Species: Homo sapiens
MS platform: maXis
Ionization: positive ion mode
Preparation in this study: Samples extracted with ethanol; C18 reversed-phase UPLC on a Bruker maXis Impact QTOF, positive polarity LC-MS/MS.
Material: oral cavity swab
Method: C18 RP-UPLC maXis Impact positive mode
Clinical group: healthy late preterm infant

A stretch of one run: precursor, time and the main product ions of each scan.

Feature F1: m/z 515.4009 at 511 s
High, 50-100%: [515.4009]
Mid, 10-50%: [513.3713]
Low, 0-10%: [95.0881	107.0891	121.1065	477.3402	495.3585	512.4146]

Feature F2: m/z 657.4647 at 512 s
High, 50-100%: [657.4661]
Low, 0-10%: [89.0621	189.1160	227.1321	261.1242	309.2872	310.2895	311.2885	337.1056	397.2354	415.2426	467.3387	654.4429	655.4454]

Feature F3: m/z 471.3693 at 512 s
High, 50-100%: [471.3728]
Mid, 10-50%: [469.3705]
Low, 0-10%: [109.1049	121.1011	123.1201	135.1232	147.1197	149.1366	161.1367	212.9536	425.3490]

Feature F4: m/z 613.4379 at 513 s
High, 50-100%: [613.4384]
Mid, 10-50%: [611.4168]
Low, 0-10%: [123.1220	133.0883	145.1052	195.1060	310.2856	315.1620	317.1771	318.1819	397.2238	610.4235	611.8558	611.9160]

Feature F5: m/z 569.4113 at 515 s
High, 50-100%: [569.4124]
Low, 0-10%: [149.1005	313.2802	566.4156	567.3864]

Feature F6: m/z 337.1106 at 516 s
High, 50-100%: [337.1106]
Mid, 10-50%: [335.1837]
Low, 0-10%: [204.8923]

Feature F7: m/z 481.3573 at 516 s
High, 50-100%: [481.3583]
Low, 0-10%: [123.0868	161.0968]

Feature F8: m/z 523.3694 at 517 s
High, 50-100%: [521.3515	523.3680]
Low, 0-10%: [175.1115	211.0948	309.2960	310.2850]

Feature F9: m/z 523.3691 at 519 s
High, 50-100%: [523.3691]
Mid, 10-50%: [521.3540]
Low, 0-10%: [211.0975	309.2866	339.2971]

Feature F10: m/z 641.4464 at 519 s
High, 50-100%: [641.4464]
Mid, 10-50%: [303.1462	325.2042]
Low, 0-10%: [117.0939	149.0655	175.1371	305.1604	326.2053	337.1097	389.2556	447.2996	505.3443	621.4188	639.4668]

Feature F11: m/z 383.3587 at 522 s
High, 50-100%: [109.1038]
Mid, 10-50%: [381.3352]
Low, 0-10%: [81.0729	110.1071	127.1168	129.0500	145.0445	363.3242]

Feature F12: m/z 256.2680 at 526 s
High, 50-100%: [256.2682]
Mid, 10-50%: [70.0668	84.0838	238.2567]
Low, 0-10%: [69.0732	83.0874	85.1023	97.1034	133.9783	154.1617]

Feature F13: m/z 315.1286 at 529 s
High, 50-100%: [149.0627]
Mid, 10-50%: [105.0361	150.0670]

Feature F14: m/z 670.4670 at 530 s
High, 50-100%: [670.4669]
Low, 0-10%: [117.0932	175.1346	365.1444	389.2583	407.2115	447.2980	505.3423	563.3862	667.4037	667.4573	667.5195	668.3983	668.5087]

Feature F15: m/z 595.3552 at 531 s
High, 50-100%: [595.3541]
Mid, 10-50%: [539.2954	593.3386	593.4175]
Low, 0-10%: [109.1029	133.0853	147.1212	279.2356	319.2345	412.3663	465.2180	537.2767	540.2943	592.4343]

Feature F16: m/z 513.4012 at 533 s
High, 50-100%: [189.1673	203.1828]
Mid, 10-50%: [119.0879	133.1034	135.1191	161.1352	163.1505	175.1518	191.1831	201.1675	204.1872	263.2032	393.3584	513.3998]

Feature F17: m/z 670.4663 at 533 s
High, 50-100%: [670.4672]
Mid, 10-50%: [407.2084]
Low, 0-10%: [117.0940	175.1404	186.1279	325.2036	365.1401	389.2599	447.3022	617.3151	621.4341	667.4419	667.5069	668.5018]

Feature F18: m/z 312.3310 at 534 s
High, 50-100%: [312.3311]
Mid, 10-50%: [88.0779	105.0358	149.0630]
Low, 0-10%: [71.0871	77.0398	95.0487	106.0380	130.1249	139.9906	150.0658	310.3101]

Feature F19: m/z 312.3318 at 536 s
High, 50-100%: [149.0623	312.3316]
Mid, 10-50%: [105.0345	116.9739	135.0819	139.9921]
Low, 0-10%: [107.0889	115.9661	118.9664	141.9875	163.1140	175.1510	217.1609	273.2268]

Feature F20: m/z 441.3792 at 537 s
High, 50-100%: [441.3795]
Mid, 10-50%: [287.2419]
Low, 0-10%: [109.1030	123.1191	135.1194	137.1352	149.0988	177.1676	189.1668	191.1828	233.1944	235.1723	288.2455	423.3690]

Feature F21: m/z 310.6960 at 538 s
High, 50-100%: [116.1083	116.9721	135.0829	139.9892]
Mid, 10-50%: [149.0977	175.1500	232.1865	270.2856	309.1725]

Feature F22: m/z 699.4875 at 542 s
High, 50-100%: [699.4877]
Low, 0-10%: [117.0930	175.1352	186.1257	233.1787	389.2597	401.2334	447.2977	505.3383	563.3771	621.4252	679.4697	696.4641	697.4778]

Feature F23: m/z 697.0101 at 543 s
High, 50-100%: [693.4645	694.4679]
Mid, 10-50%: [117.0934	157.1066	175.1361	186.1265	233.1817	389.2560	447.2996	505.3480	506.3646	563.3884	679.4731	695.4719]

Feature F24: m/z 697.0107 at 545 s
High, 50-100%: [693.4662	694.4718]
Mid, 10-50%: [117.0939	157.1068	175.1350	186.1268	389.2537	437.2222	447.2956	505.3488	506.3536	563.3820	621.4205	695.4751]

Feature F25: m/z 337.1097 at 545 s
High, 50-100%: [337.1098]
Mid, 10-50%: [298.3153]
Low, 0-10%: [85.1027	105.0341	135.1178	256.2671	299.3159	335.1851]

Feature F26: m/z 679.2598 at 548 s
High, 50-100%: [365.1410]
Mid, 10-50%: [337.1098	338.1112	366.1447]
Low, 0-10%: [677.4629]

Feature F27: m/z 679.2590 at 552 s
High, 50-100%: [337.1094	365.1406]
Mid, 10-50%: [338.1131	366.1442]
Low, 0-10%: [367.1460	677.4650]

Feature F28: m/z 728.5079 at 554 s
High, 50-100%: [728.5079]
Low, 0-10%: [117.0937	175.1351	186.1286	331.2116	389.2559	447.2975	505.3419	563.3820	679.4711	725.5037	725.8427	726.1755	726.5101]

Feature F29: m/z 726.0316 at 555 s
High, 50-100%: [117.0922	175.1356	389.2554	447.3012	505.3403	563.3842	679.4700	723.4030	724.4811]
Mid, 10-50%: [157.1071	186.1261	233.1802	621.4233	724.4048]

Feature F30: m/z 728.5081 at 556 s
High, 50-100%: [728.5078]
Low, 0-10%: [117.0935	175.1355	233.1782	389.2550	447.2978	505.3386	563.3842	621.4245	679.4698	725.5031	725.8421	726.1761	726.5127]

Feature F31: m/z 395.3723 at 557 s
High, 50-100%: [145.1036	147.1192	159.1193	395.3730]
Mid, 10-50%: [81.0719	95.0875	105.0719	107.0873	109.1026	131.0873	133.1032	157.1035	173.1358	199.1510]

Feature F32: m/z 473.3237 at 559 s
High, 50-100%: [305.1346	361.1972]
Mid, 10-50%: [249.0714	362.2014	417.2611]
Low, 0-10%: [306.1352	418.2641]

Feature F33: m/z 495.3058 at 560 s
High, 50-100%: [495.3060]
Low, 0-10%: [85.1052	109.1035	318.7928	492.3847]

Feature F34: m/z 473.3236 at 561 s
High, 50-100%: [361.1972]
Mid, 10-50%: [249.0691	305.1338	306.1353	362.2031	417.2595]
Low, 0-10%: [95.0868	147.1204	337.1102	418.2737	471.3516]

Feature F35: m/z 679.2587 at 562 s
High, 50-100%: [365.1405]
Mid, 10-50%: [337.1082	366.1442]
Low, 0-10%: [338.1121	677.4805]

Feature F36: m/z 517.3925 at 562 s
High, 50-100%: [261.1492]
Mid, 10-50%: [517.3925]
Low, 0-10%: [233.1174	262.1545	515.3705]

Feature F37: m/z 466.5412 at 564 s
High, 50-100%: [466.5395]
Mid, 10-50%: [423.3306]
Low, 0-10%: [85.1028]

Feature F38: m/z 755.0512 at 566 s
High, 50-100%: [117.0931	175.1360	389.2544	447.2990	505.3417	563.3834	621.4261]
Mid, 10-50%: [115.0783	157.1064	186.1268	233.1768	331.2126	679.4701	737.5110]

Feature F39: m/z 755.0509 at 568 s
High, 50-100%: [117.0933	175.1353	389.2557	447.2995	505.3407	563.3826	621.4255]
Mid, 10-50%: [99.0825	157.1057	157.1248	186.1259	233.1783	679.4713	737.5100]

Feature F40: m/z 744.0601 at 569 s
High, 50-100%: [115.0772	117.0929	175.1356	389.2555	447.2984	505.3410	563.3814]
Mid, 10-50%: [99.0819	157.1245	186.1264	233.1771	331.2123	621.4225	679.4656]

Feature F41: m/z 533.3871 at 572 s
High, 50-100%: [533.3876]
Mid, 10-50%: [531.3953]
Low, 0-10%: [275.1343	318.7932	336.8087	365.1407	381.8024]

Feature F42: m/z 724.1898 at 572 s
High, 50-100%: [117.0928	175.1352	380.2489	409.2726	438.2970	447.2991	467.3177	496.3342	505.3425	525.3563	621.4224	679.4644	721.4919]
Mid, 10-50%: [720.4836]

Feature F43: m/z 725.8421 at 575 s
High, 50-100%: [725.8435]
Mid, 10-50%: [447.2984]
Low, 0-10%: [117.0913	175.1345	380.2471	389.2548	409.2753	438.2863	467.3159	496.3373	505.3395	525.3592	563.3807	679.4674]

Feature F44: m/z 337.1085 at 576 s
High, 50-100%: [337.1088]
Low, 0-10%: [93.0713	139.1134	241.0239	335.1837]

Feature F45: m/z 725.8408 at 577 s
High, 50-100%: [725.8401]
Mid, 10-50%: [467.3152]
Low, 0-10%: [117.0937	157.1257	175.1349	389.2558	409.2722	438.2934	447.2977	496.3359	505.3376	525.3576	621.4228	679.4724]

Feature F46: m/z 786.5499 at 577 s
High, 50-100%: [786.5486]
Low, 0-10%: [117.0936	157.1052	175.1348	184.0753	186.1253	233.1774	389.2556	447.2987	505.3416	563.3819	621.4261	679.4659	737.5127]

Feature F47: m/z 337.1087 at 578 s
High, 50-100%: [337.1092]
Low, 0-10%: [95.0869	107.0873	109.1008	111.1189	321.3203	335.1835]

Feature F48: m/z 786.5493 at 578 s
High, 50-100%: [786.5491]
Low, 0-10%: [117.0930	157.1056	175.1352	184.0751	186.1269	233.1790	389.2543	447.2974	505.3404	563.3813	621.4264	679.4668	737.5070]

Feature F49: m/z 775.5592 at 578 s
High, 50-100%: [117.0929	157.1248	175.1352	233.1768	389.2547	447.2984	505.3380	563.3824	621.4241	679.4669]
Mid, 10-50%: [115.0774	157.1058	331.2115	737.5093]

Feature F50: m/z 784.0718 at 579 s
High, 50-100%: [117.0928	175.1350	186.1268	233.1763	389.2551	447.2986	505.3391	563.3815	621.4221	679.4678]
Mid, 10-50%: [157.1075	157.1208	184.0755	737.5092]

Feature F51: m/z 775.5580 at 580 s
High, 50-100%: [117.0929	175.1356	389.2551	447.2955	505.3400	563.3810	621.4235	679.4692]
Mid, 10-50%: [99.0822	115.0772	157.1073	157.1246	233.1767	737.5107]

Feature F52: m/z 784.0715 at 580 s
High, 50-100%: [117.0926	175.1355	389.2552	447.2989	505.3407	563.3815	621.4265	679.4686]
Mid, 10-50%: [157.1078	157.1239	186.1264	215.1497	233.1780	737.5117]

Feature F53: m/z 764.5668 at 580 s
High, 50-100%: [108.0874	117.0930	157.1254	175.1358]
Mid, 10-50%: [87.0460	99.0826	115.0772	137.1096	166.1303	176.1397	233.1778	291.2197	425.3200	761.5241]

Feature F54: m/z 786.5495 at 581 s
High, 50-100%: [786.5488]
Low, 0-10%: [117.0930	157.1059	175.1351	184.0765	186.1269	233.1781	389.2547	447.2974	505.3395	563.3809	621.4238	679.4645	737.5118]

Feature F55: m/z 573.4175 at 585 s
High, 50-100%: [317.1761]
Mid, 10-50%: [318.1791	573.4176]
Low, 0-10%: [261.1124	319.1833	337.1126	365.1376	571.4026]

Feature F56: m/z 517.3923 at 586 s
High, 50-100%: [233.1180]
Mid, 10-50%: [234.1228	235.1333	517.3895]
Low, 0-10%: [251.1292]

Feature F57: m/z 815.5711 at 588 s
High, 50-100%: [815.5701]
Low, 0-10%: [117.0931	157.1057	175.1367	389.2535	447.2982	505.3407	506.3434	563.3811	621.4257	634.5821	679.4653	737.5098	795.5493]

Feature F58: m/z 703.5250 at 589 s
High, 50-100%: [365.1394]
Mid, 10-50%: [117.0923	175.1352	366.1433	701.5062]
Low, 0-10%: [87.0467	99.0823	108.0872	115.0777	137.1069	157.1246	233.1776	419.2417	700.4845]

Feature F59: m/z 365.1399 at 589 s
High, 50-100%: [365.1398]
Low, 0-10%: [81.0710	97.1030	105.0352	128.1097	144.1403	149.1324	163.0764	243.1011	256.2704]

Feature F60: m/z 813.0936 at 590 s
High, 50-100%: [117.0933	175.1361	186.1267	233.1784	389.2558	447.2984	505.3416	563.3805	621.4257	679.4648]
Mid, 10-50%: [157.1052	215.1471	622.4287	737.5103]

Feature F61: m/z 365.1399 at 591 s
High, 50-100%: [365.1396]
Mid, 10-50%: [243.1020]
Low, 0-10%: [105.0341]

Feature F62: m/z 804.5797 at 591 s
High, 50-100%: [117.0931	175.1353	389.2549	447.2972	505.3390	563.3818	621.4238	679.4670]
Mid, 10-50%: [99.0810	115.0779	157.1254	233.1781	737.5100	795.5476]

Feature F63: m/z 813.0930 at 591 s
High, 50-100%: [117.0927	175.1354	186.1271	389.2527	447.2971	505.3394	563.3827	621.4254	679.4682	737.5084]
Mid, 10-50%: [157.1048	157.1247	233.1774	331.2132]

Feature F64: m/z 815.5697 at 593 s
High, 50-100%: [815.5699]
Low, 0-10%: [117.0926	157.1059	175.1349	186.1264	331.2126	389.2542	447.2975	505.3401	563.3819	621.4224	679.4637	737.5091	795.5537]

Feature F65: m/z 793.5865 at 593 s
High, 50-100%: [108.0880	115.0769	117.0929	157.1251	175.1353]
Mid, 10-50%: [87.0459	99.0819	137.1085	166.1308	233.1780	291.2181	309.2293	791.5829]
Low, 0-10%: [367.2741]

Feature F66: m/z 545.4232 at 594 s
High, 50-100%: [261.1494]
Mid, 10-50%: [262.1510	545.4234]

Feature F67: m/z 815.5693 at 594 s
High, 50-100%: [815.5693]
Low, 0-10%: [117.0926	157.1061	157.1236	175.1352	186.1259	389.2549	447.2971	505.3401	563.3804	621.4230	679.4667	737.5062	795.5544]

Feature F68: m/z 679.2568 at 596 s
High, 50-100%: [365.1400]
Mid, 10-50%: [337.1069	366.1438]
Low, 0-10%: [338.1143	677.4927]

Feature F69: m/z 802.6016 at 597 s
High, 50-100%: [800.5446	801.0474]
Mid, 10-50%: [87.0463	115.0778	117.0931	175.1351	233.1774	389.2542	447.2962	505.3380	563.3827	621.4263	679.4693	737.5147]

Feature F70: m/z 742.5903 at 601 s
High, 50-100%: [262.2555]
Mid, 10-50%: [250.2562	263.2585	280.2659	544.5120	562.5236]
Low, 0-10%: [233.2288	300.2906	438.2910	532.5109	545.5138	546.5250	563.5236	724.5796]

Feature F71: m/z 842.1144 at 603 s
High, 50-100%: [117.0926	175.1354	186.1271	233.1770	389.2543	447.2960	505.3389	563.3837	621.4223	679.4633	737.5078	795.5505]
Mid, 10-50%: [99.0826	157.1250]

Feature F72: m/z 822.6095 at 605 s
High, 50-100%: [108.0877	115.0773	117.0925	137.1090	157.1233	175.1353	233.1773]
Mid, 10-50%: [87.0461	99.0822	101.0975	166.1309	251.1862	291.2215	367.2762]

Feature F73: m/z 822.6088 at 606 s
High, 50-100%: [108.0873	117.0930	175.1343]
Mid, 10-50%: [87.0454	99.0830	115.0769	137.1085	157.1248	166.1310	204.1557	233.1781	291.2188	367.2715]
Low, 0-10%: [101.0961]

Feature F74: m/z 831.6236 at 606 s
High, 50-100%: [117.0925	175.1348	389.2549	447.2964	505.3398	563.3826	621.4245	679.4642]
Mid, 10-50%: [157.1075	157.1225	233.1775	737.5078	829.5665	830.0680]

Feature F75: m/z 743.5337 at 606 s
High, 50-100%: [117.0940	175.1346	186.1260	262.2549	380.2490	389.2526	409.2689	438.2954	447.2969	467.3112	505.3395	679.4653	737.5093	743.5386]

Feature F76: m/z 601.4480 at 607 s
High, 50-100%: [317.1748]
Mid, 10-50%: [318.1800	601.4493]

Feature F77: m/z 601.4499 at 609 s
High, 50-100%: [317.1751	411.3660]
Mid, 10-50%: [412.3694	601.4492]
Low, 0-10%: [318.1783	413.3710]

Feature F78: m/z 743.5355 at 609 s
High, 50-100%: [117.0931	175.1351	380.2500	409.2725	438.2911	447.2919	467.3108	496.3321	505.3368	525.3579	563.3795	621.4211	679.4659	737.5078]

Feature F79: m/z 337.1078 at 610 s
High, 50-100%: [337.1076]
Mid, 10-50%: [335.1877]
Low, 0-10%: [71.0874	83.0871	107.0875	114.0960]

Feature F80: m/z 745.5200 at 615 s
High, 50-100%: [745.5212]
Mid, 10-50%: [175.1342	380.2508	389.2529	409.2693	438.2928	447.2957	467.3115	496.3312	505.3412	525.3586	563.3817	679.4677	737.5067]

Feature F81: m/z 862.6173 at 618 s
High, 50-100%: [117.0924	175.1346	447.2971	505.3392	621.4229	679.4629]
Mid, 10-50%: [115.0770	157.1239	186.1270	233.1766	389.2538	563.3802	737.5067	795.5516]

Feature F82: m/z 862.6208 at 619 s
High, 50-100%: [117.0928	157.1229	175.1348	233.1764	447.2964	505.3378	563.3811	621.4221	679.4647]
Mid, 10-50%: [99.0817	186.1272	389.2531	737.5076	859.0891]

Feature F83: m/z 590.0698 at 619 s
High, 50-100%: [590.0692]
Mid, 10-50%: [174.0754	203.0944]
Low, 0-10%: [175.0733	232.1145	247.0502	249.0628	333.2093	365.1448	389.2543	409.2741	447.2980	505.3368	563.3814]

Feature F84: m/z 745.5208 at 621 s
High, 50-100%: [745.5208]
Mid, 10-50%: [117.0928	380.2503	389.2541	409.2714	438.2924	447.2965	467.3128	496.3332	621.4236	679.4636	737.5044]
Low, 0-10%: [409.7717	505.3412]

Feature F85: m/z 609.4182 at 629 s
High, 50-100%: [609.4191]
Low, 0-10%: [117.0912	174.0751	203.0920	232.1155	249.0671	389.2521	409.2699	438.2935	447.2958	467.3125	496.3269	505.3381	563.3787]

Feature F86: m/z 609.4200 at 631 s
High, 50-100%: [609.4190]
Low, 0-10%: [117.0902	174.0738	203.0941	232.1165	249.0633	261.1374	380.2478	389.2533	438.2942	447.2955	467.3142	505.3376	563.3856]

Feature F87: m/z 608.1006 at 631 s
High, 50-100%: [117.0924	203.0935	389.2551	409.2677	447.2962	505.3382	563.3797]
Mid, 10-50%: [155.0793	174.0744	175.1349	232.1140	261.1352	351.2316	380.2502]

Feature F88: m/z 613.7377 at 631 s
High, 50-100%: [610.0869	610.4211]
Mid, 10-50%: [174.0734	203.0965	204.0934	209.0330	232.1170	247.0514	249.0638	307.1056	329.2099	423.1914	563.3820	610.7542]

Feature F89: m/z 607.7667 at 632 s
High, 50-100%: [117.0916	203.0936	389.2529	409.2693	447.2980	505.3389	563.3793]
Mid, 10-50%: [175.0729	175.1347	232.1169	380.2507	438.2920	496.3365	564.3827]

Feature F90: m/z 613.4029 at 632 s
High, 50-100%: [609.7501	610.0863	610.4206]
Mid, 10-50%: [174.0749	203.0959	247.0502	249.0633	307.1109	610.7546]
Low, 0-10%: [365.1499	423.1936	447.2936	505.3406	597.3188]

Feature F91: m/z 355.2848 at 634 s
High, 50-100%: [355.2852]
Low, 0-10%: [115.9650]
